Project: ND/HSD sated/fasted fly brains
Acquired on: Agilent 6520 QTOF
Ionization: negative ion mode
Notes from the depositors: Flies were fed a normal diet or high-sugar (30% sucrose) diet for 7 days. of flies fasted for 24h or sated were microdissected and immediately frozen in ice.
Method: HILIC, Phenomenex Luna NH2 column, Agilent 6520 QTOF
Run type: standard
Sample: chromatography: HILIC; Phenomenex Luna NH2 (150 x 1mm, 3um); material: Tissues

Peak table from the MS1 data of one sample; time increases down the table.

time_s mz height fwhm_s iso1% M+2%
618 115.075 1.1e3 13 - -
618 194.903 8.0e2 9 - -
619 120.037 1.0e3 41 - -
619 794.004 5.8e2 10 - -
619 1031.976 5.7e2 32 - -
619 709.943 5.1e2 5 - -
620 268.900 5.8e2 23 - -
620 263.041 5.8e2 6 - -
621 339.033 1.0e3 65 - -
622 366.886 1.0e3 108 - -
622 341.030 5.7e2 25 - -
624 135.970 9.0e2 52 - -
624 274.055 7.1e2 6 - -
624 125.041 6.5e2 5 - -
625 173.078 6.8e2 10 - -
626 352.857 9.6e2 10 - -
626 366.882 6.4e2 6 - -
627 706.990 7.4e2 35 - -
628 287.908 1.0e3 6 - -
629 293.891 8.1e2 20 - -
629 388.813 6.3e2 16 - -
629 194.902 6.2e2 11 - -
629 174.059 6.1e2 43 - -
631 248.042 6.9e2 24 - -
632 294.890 8.8e2 62 - -
632 192.955 5.1e2 30 - -
633 272.880 5.6e2 17 - -
633 289.909 5.5e2 9 - -
635 178.967 6.3e2 22 - -
635 346.880 5.1e2 11 - -
636 150.940 5.6e2 14 - -
637 194.938 1.1e3 11 - -
637 312.986 5.1e2 8 - -
637 281.244 4.8e2 9 - -
638 199.171 8.4e2 22 - -
638 983.993 8.0e2 15 - -
638 354.852 6.7e2 33 - -
638 263.050 5.5e2 8 - -
639 270.880 1.2e3 12 - -
639 176.984 8.5e2 11 - -
639 442.865 6.3e2 29 - -
639 156.987 5.5e2 11 - -
639 270.929 5.0e2 8 - -
640 176.981 9.5e2 18 - -
640 388.816 5.5e2 29 - -
641 284.264 5.9e2 19 - -
642 327.016 8.6e2 28 - -
642 209.069 6.9e2 19 - -
642 235.178 6.6e2 20 - -
642 196.906 6.4e2 9 - -
643 110.975 5.4e2 16 - -
643 386.820 5.4e2 6 - -
644 227.201 8.6e2 17 - -
644 274.881 6.8e2 22 - -
644 263.043 5.0e2 8 - -
645 150.938 8.7e2 33 - -
646 214.914 9.9e2 30 - -
646 176.928 8.4e2 11 - -
646 152.935 6.1e2 32 - -
647 275.107 5.6e2 13 - -
648 287.911 1.2e3 86 - -
649 119.976 9.5e2 31 - -
650 230.986 5.7e2 21 - -
650 217.070 5.7e2 21 - -
650 274.883 5.6e2 10 - -
651 176.984 9.8e2 7 - -
651 293.891 7.5e2 14 - -
651 125.042 6.3e2 52 - -
651 209.066 5.8e2 14 - -
651 248.046 5.4e2 11 - -
651 289.908 5.0e2 40 - -
652 270.886 1.2e3 18 - -
652 258.920 6.9e2 45 - -
652 120.036 6.3e2 12 - -
653 186.972 8.3e2 29 - -
653 327.018 7.8e2 13 - -
654 233.046 9.6e2 20 - -
654 339.035 9.0e2 36 - -
654 263.048 5.0e2 14 - -
655 346.881 5.6e2 14 - -
656 336.897 8.9e2 42 - -
656 212.915 7.9e2 19 - -
656 261.058 6.6e2 12 - -
656 275.110 5.4e2 9 - -
657 134.972 6.3e2 27 - -
657 196.903 6.0e2 14 - -
658 176.980 7.9e2 14 - -
658 156.989 6.3e2 19 - -
659 352.856 1.1e3 78 - -
660 253.020 1.1e3 16 - -
660 176.928 5.2e2 13 - -
661 285.046 1.2e3 11 - -
661 370.866 9.3e2 28 - -
661 274.051 6.3e2 16 - -
662 227.201 7.4e2 22 - -
663 706.994 6.4e2 30 - -
666 248.044 8.3e2 17 - -
666 138.019 5.9e2 16 - -
666 150.944 5.3e2 7 - -
667 256.235 6.0e2 16 - -
